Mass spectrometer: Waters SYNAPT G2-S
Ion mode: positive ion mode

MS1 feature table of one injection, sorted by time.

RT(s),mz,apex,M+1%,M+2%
264,173.0789,1.3e3,-,-
264,196.9126,1.0e3,-,-
264,291.8601,4.7e2,-,-
264,210.9424,3.0e2,-,-
264,348.8849,2.2e2,-,-
264,339.8315,2.0e2,-,-
264,253.1413,2.0e2,-,-
264,133.9750,1.9e2,-,-
269,257.1362,1.8e3,-,-
269,142.9666,1.2e3,-,-
269,179.9175,8.4e2,-,-
269,246.8920,3.9e2,-,-
269,168.9175,3.8e2,-,-
269,207.9852,3.0e2,-,-
269,273.8557,2.1e2,-,-
269,236.1684,2.1e2,-,-
269,110.9755,1.8e2,-,-
273,141.9590,1.5e3,-,-
273,237.1104,1.0e3,-,-
273,436.2258,8.7e2,-,-
273,262.8580,4.9e2,-,-
273,197.9083,4.5e2,-,-
273,110.9608,3.3e2,-,-
273,130.0082,3.1e2,-,-
273,193.9485,3.0e2,-,-
273,179.1067,2.6e2,-,-
277,655.3500,1.7e3,29,-
277,184.8853,1.2e3,-,-
277,124.9563,7.6e2,-,-
277,251.9003,5.9e2,-,-
277,385.8449,2.8e2,-,-
277,156.9653,2.5e2,-,-
277,115.9789,2.4e2,-,-
277,201.0739,2.1e2,-,-
281,657.3672,2.3e3,-,-
281,133.0858,2.2e3,-,-
281,210.1164,2.1e3,-,-
281,525.2861,1.5e3,-,-
281,222.9597,6.8e2,-,-
281,149.9272,2.7e2,-,-
286,309.9369,1.7e3,-,-
286,213.9230,7.8e2,-,-
286,307.8605,7.1e2,-,-
286,101.9402,6.5e2,-,-
286,166.9591,4.7e2,-,-
286,194.9276,2.9e2,-,-
286,212.8820,2.9e2,-,-
286,119.9575,2.3e2,-,-
286,114.0911,2.1e2,-,-
286,411.7571,1.9e2,-,-
289,185.9270,3.7e2,-,-
289,251.9058,2.4e2,-,-
293,172.9771,9.4e2,-,-
293,270.9072,8.0e2,-,-
293,111.9685,7.1e2,-,-
293,140.9609,2.8e2,-,-
293,228.8838,2.7e2,-,-
297,114.9714,1.5e3,-,-
297,102.0133,8.7e2,-,-
297,177.1277,6.8e2,-,-
297,279.8659,6.8e2,-,-
297,458.2380,6.4e2,-,-
297,192.9277,4.7e2,-,-
297,282.2203,4.3e2,-,-
297,169.9336,4.1e2,-,-
297,296.9040,3.7e2,-,-
297,273.1695,2.6e2,-,-
297,219.8990,2.3e2,-,-
297,220.9254,2.0e2,-,-
301,596.2991,5.9e2,-,-
301,402.8063,3.5e2,-,-
301,292.8586,2.7e2,-,-
301,186.1061,2.5e2,-,-
301,133.0759,2.5e2,-,-
301,127.9733,1.8e2,-,-
306,698.3460,6.0e2,-,-
306,192.9313,5.0e2,-,-
306,291.8559,4.7e2,-,-
306,357.8422,4.6e2,-,-
306,196.8858,4.5e2,-,-
306,185.8857,4.0e2,-,-
306,140.9950,3.9e2,-,-
306,243.8966,3.7e2,-,-
306,189.9452,3.1e2,-,-
306,252.8970,2.7e2,-,-
306,181.9875,2.3e2,-,-
306,168.9248,2.0e2,-,-
306,260.8845,1.9e2,-,-
309,135.9927,6.8e2,-,-
309,138.9639,5.9e2,-,-
309,219.9285,4.5e2,-,-
309,174.1285,4.2e2,-,-
309,182.9620,3.0e2,-,-
309,171.1011,2.6e2,-,-
309,195.1211,1.6e2,-,-
314,699.3751,9.3e2,-,-
314,161.0969,6.5e2,-,-
314,266.9159,6.4e2,-,-
314,237.9380,4.7e2,-,-
314,206.9487,4.5e2,-,-
314,133.0643,4.2e2,-,-
314,104.0088,3.4e2,-,-
314,127.9788,2.6e2,-,-
314,116.9773,2.6e2,-,-
314,239.9565,2.5e2,-,-
314,182.0586,1.5e2,-,-
317,192.9488,2.0e3,-,-
317,188.1035,1.8e3,-,-
317,414.7605,1.8e3,-,-
317,569.3129,1.6e3,-,-
317,290.8583,1.6e3,-,-
317,166.0904,1.1e3,-,-
317,201.8868,7.8e2,-,-
317,150.9147,6.9e2,-,-
317,242.8880,4.3e2,-,-
317,210.9294,4.1e2,-,-
317,458.7434,3.9e2,-,-
317,310.9382,3.1e2,-,-
317,226.9528,2.4e2,-,-
317,313.8819,2.4e2,-,-
317,169.9119,2.0e2,-,-
317,145.9548,1.6e2,-,-
321,525.2854,1.1e3,-,-
321,270.9117,4.5e2,-,-
321,251.8996,4.4e2,-,-
321,258.8867,2.5e2,-,-
321,317.8534,2.4e2,-,-
321,261.1330,2.2e2,-,-
321,128.9508,1.6e2,-,-
325,286.9209,1.3e3,21,-
325,138.9901,7.7e2,-,-
325,192.9205,3.4e2,-,-
325,303.8832,3.0e2,-,-
325,385.8384,2.7e2,-,-
325,172.8629,2.6e2,-,-
325,104.9549,1.9e2,-,-
325,131.9703,1.9e2,-,-
329,193.9170,8.3e2,-,-
329,246.8949,6.3e2,-,-
329,140.9915,4.7e2,-,-
329,199.9440,2.9e2,-,-
329,182.9346,2.4e2,-,-
329,107.9609,2.3e2,-,-
329,381.0807,2.2e2,-,-
329,385.8464,1.7e2,-,-
334,126.9718,2.1e3,-,-
334,227.8839,9.4e2,-,-
334,255.8791,3.3e2,-,-
334,219.9342,3.2e2,-,-
334,234.8645,2.8e2,-,-
334,308.8708,2.5e2,-,-
334,248.9061,2.1e2,-,-
337,158.9617,1.7e3,-,-
337,435.2164,1.7e3,-,-
337,755.1165,1.6e3,144,-
337,414.2682,6.9e2,-,-
337,116.9741,5.6e2,-,-
337,213.1102,5.3e2,-,-
337,269.9170,5.2e2,-,-
337,241.8843,4.9e2,-,-
337,217.8604,4.7e2,-,-
337,243.8844,4.1e2,-,-
337,293.1639,2.2e2,-,-
337,375.8513,2.1e2,-,-
342,266.9179,5.0e2,-,-
342,331.8846,4.4e2,-,-
345,237.9408,4.3e2,-,-
349,331.2083,1.5e3,-,-
349,383.1937,1.4e3,-,-
349,156.8903,1.2e3,-,-
349,480.2531,8.2e2,-,-
349,301.0750,5.1e2,-,-
354,102.9546,5.1e2,-,-
357,215.8894,5.2e2,-,-
362,199.1255,2.0e3,-,-
362,715.3612,1.3e3,-,-
362,547.3294,5.0e2,-,-
362,236.1687,4.8e2,-,-
365,188.1033,1.9e3,-,-
365,613.3412,1.8e3,-,-
365,166.0898,1.8e3,-,-
370,265.1645,2.2e3,-,-
370,210.1163,2.1e3,-,-
370,243.1522,2.1e3,-,-
370,298.1680,1.4e3,-,-
370,679.4100,8.8e2,-,-
374,780.5430,2.1e3,-,-
378,117.9350,1.6e3,-,-
386,401.7372,2.1e3,-,-
386,230.0959,1.9e3,-,-
386,367.0213,1.2e3,-,-
386,343.1938,1.1e3,-,-
386,185.1150,1.0e3,-,-
386,813.5161,9.3e2,-,-
391,479.3313,1.0e3,-,-
391,125.9865,8.9e2,-,-
395,717.5234,1.0e3,-,-
400,494.2541,1.8e3,-,-
400,209.1327,1.5e3,-,-
403,793.5494,1.4e3,-,-
407,741.5237,1.6e3,-,-
407,293.1725,1.2e3,-,-
407,402.2389,1.1e3,-,-
407,422.7594,7.9e2,-,-
412,261.1478,1.8e3,-,-
412,441.2957,1.1e3,-,-
412,194.1174,6.8e2,-,-
424,523.2862,1.9e3,-,-
429,189.1278,1.8e3,-,-
429,177.1274,1.4e3,-,-
429,199.1807,7.3e2,-,-
433,533.1887,2.3e3,-,-
433,123.1172,1.5e3,-,-
433,163.1120,1.0e3,-,-
437,155.0854,2.3e3,-,-
437,227.1792,2.2e3,-,-
437,197.1326,2.1e3,-,-
437,118.0655,2.0e3,-,-
437,273.1842,2.0e3,-,-
437,241.1952,2.0e3,-,-
437,225.1638,1.9e3,-,-
437,253.1949,1.7e3,-,-
437,241.1582,1.7e3,-,-
437,293.2263,1.6e3,-,-
437,239.1788,1.6e3,-,-
437,181.1013,1.4e3,-,-
437,149.1327,1.4e3,-,-
437,363.1779,1.2e3,-,-
437,117.0703,1.2e3,-,-
437,175.1117,1.2e3,-,-
437,219.1379,1.1e3,-,-
437,295.2430,1.1e3,-,-
437,553.2048,9.7e2,-,-
441,536.2343,2.2e3,-,-
441,181.1224,1.9e3,-,-
441,518.2229,1.8e3,-,-
441,533.3232,1.7e3,-,-
441,258.5970,1.7e3,-,-
441,259.0947,1.5e3,-,-
441,813.6802,1.5e3,-,-
441,441.2994,1.5e3,-,-
441,500.2138,1.4e3,-,-
441,628.2474,1.3e3,-,-
441,361.1990,1.3e3,-,-
441,277.5961,1.3e3,-,-
441,295.2052,1.2e3,-,-
441,417.1869,1.2e3,-,-
441,476.2807,8.0e2,-,-
445,152.0623,2.1e3,-,-
445,443.3138,2.1e3,-,-
445,249.1473,1.9e3,-,-
445,260.5951,1.9e3,-,-
445,251.1794,1.6e3,-,-
445,354.1720,1.4e3,-,-
445,493.2953,1.3e3,-,-
445,352.1571,1.3e3,-,-
445,215.1796,1.2e3,-,-
445,796.4240,1.1e3,-,-
445,208.0636,1.0e3,-,-
445,353.2286,1.0e3,-,-
445,291.1565,8.1e2,-,-
450,247.1693,2.3e3,-,-
450,142.0776,2.2e3,-,-
450,511.2807,2.2e3,-,-
450,189.1639,2.0e3,-,-
450,509.2845,2.0e3,-,-
450,115.0543,1.9e3,-,-
450,229.1587,1.7e3,-,-
450,178.0780,1.6e3,-,-
450,275.1632,1.6e3,-,-
450,203.1434,1.5e3,-,-
450,237.1635,1.5e3,-,-
450,285.1846,1.4e3,-,-
450,536.1931,1.3e3,-,-
450,217.1586,1.3e3,-,-
450,168.0810,1.3e3,-,-
450,431.3510,1.1e3,-,-
450,205.1582,8.2e2,-,-
454,347.1830,1.2e3,-,-
454,542.2492,1.0e3,-,-
454,265.1780,7.8e2,-,-
454,788.6139,7.5e2,-,-
459,379.2444,1.8e3,-,-
459,357.2033,1.7e3,-,-
459,373.1983,1.6e3,-,-
459,355.1868,1.6e3,-,-
459,537.2781,1.2e3,-,-
459,381.3138,1.2e3,-,-
459,215.8894,6.3e2,-,-
462,387.1789,2.0e3,-,-
462,579.2683,1.2e3,-,-
462,191.1064,1.0e3,-,-
462,307.1873,9.6e2,-,-
462,476.2445,9.6e2,-,-
466,263.1638,1.9e3,-,-
466,504.2747,1.8e3,-,-
466,375.1788,1.5e3,-,-
466,639.2818,1.2e3,-,-
466,402.2391,9.3e2,-,-
466,319.1903,8.1e2,-,-
466,446.2136,6.8e2,-,-
466,243.8841,5.8e2,-,-
471,319.2266,1.8e3,-,-
471,117.9597,1.6e3,-,-
471,331.1884,1.5e3,-,-
471,478.2973,1.4e3,-,-
471,568.2630,1.2e3,-,-
471,387.2893,1.1e3,-,-
471,745.5546,1.1e3,-,-
471,320.1447,9.8e2,-,-
471,359.1835,7.3e2,-,-
475,469.3283,2.1e3,-,-
475,405.1695,1.4e3,-,-
475,102.9547,8.7e2,-,-
475,301.0743,6.3e2,-,-
479,215.1259,1.0e3,-,-
479,481.2959,9.0e2,-,-
479,189.1275,7.0e2,-,-
483,659.2530,1.9e3,-,-
483,459.3435,1.1e3,-,-
483,619.2824,1.0e3,-,-
483,329.1290,8.7e2,-,-
483,601.3304,7.1e2,-,-
483,505.2774,5.7e2,-,-
488,343.1924,1.2e3,-,-
488,390.9928,1.1e3,-,-
488,235.1685,1.0e3,-,-
488,619.3142,9.1e2,-,-
488,330.1291,8.9e2,-,-
488,425.3256,8.5e2,-,-
488,399.1758,8.4e2,-,-
488,340.2915,7.3e2,-,-
488,103.9561,6.4e2,-,-
492,221.0804,1.8e3,-,-
492,592.2636,1.8e3,42,-
492,315.1921,1.7e3,-,-
492,742.5393,1.4e3,49,-
492,665.2657,1.3e3,-,-
492,100.5104,7.7e2,-,-
495,177.1641,1.6e3,-,-
495,597.3303,1.6e3,-,-
500,321.2413,1.8e3,-,-
500,639.2881,1.7e3,-,-
500,361.2006,1.7e3,-,-
500,317.2109,1.5e3,-,-
500,259.1672,1.2e3,-,-
500,604.2981,9.6e2,-,-
500,291.1935,8.7e2,-,-
500,789.5202,8.5e2,-,-
500,809.6490,7.6e2,-,-
504,482.2927,1.7e3,-,-
504,133.0762,1.4e3,-,-
504,585.3260,1.0e3,-,-
509,157.1012,2.0e3,-,-
509,568.2675,2.0e3,-,-
509,107.0859,1.2e3,-,-
513,133.1013,2.3e3,-,-
513,185.1326,2.3e3,-,-
513,545.2754,2.1e3,-,-
518,421.2715,1.5e3,-,-
518,165.9916,1.0e3,-,-
522,431.2357,2.2e3,-,-
522,126.9603,1.3e3,-,-
522,508.3026,1.1e3,-,-
525,319.2247,1.5e3,-,-
530,623.3476,2.0e3,-,-
530,293.2093,2.0e3,-,-
530,646.3356,1.8e3,-,-
530,820.4410,1.7e3,-,-
539,742.5305,1.6e3,-,-
543,680.4208,2.0e3,-,-
548,221.1379,2.0e3,-,-
552,651.5251,1.7e3,-,-
552,701.5565,1.7e3,-,-
555,566.3438,2.1e3,-,-
555,810.5321,1.5e3,-,-
560,828.4951,1.9e3,-,-
564,818.5974,2.1e3,-,-
564,789.6135,1.8e3,-,-
564,171.1495,1.8e3,-,-
564,772.5762,1.5e3,-,-
569,762.5003,2.3e3,-,-
569,789.4447,2.1e3,-,-
569,743.4572,1.8e3,-,-
569,264.2687,1.7e3,-,-
569,826.5472,1.6e3,-,-
569,785.6486,1.5e3,-,-
578,782.4860,1.7e3,-,-
590,818.5630,1.7e3,-,-
590,758.4628,1.2e3,90,-
590,759.1922,1.2e3,-,-
590,760.2458,1.2e3,-,-
590,760.0478,1.1e3,-,-
594,759.4359,2.1e3,-,-
594,760.0765,2.0e3,-,-
594,760.1196,1.5e3,-,-
594,760.1844,1.2e3,72,-
594,759.2930,1.2e3,83,-
594,759.9279,1.2e3,-,-
594,760.3615,1.1e3,77,-
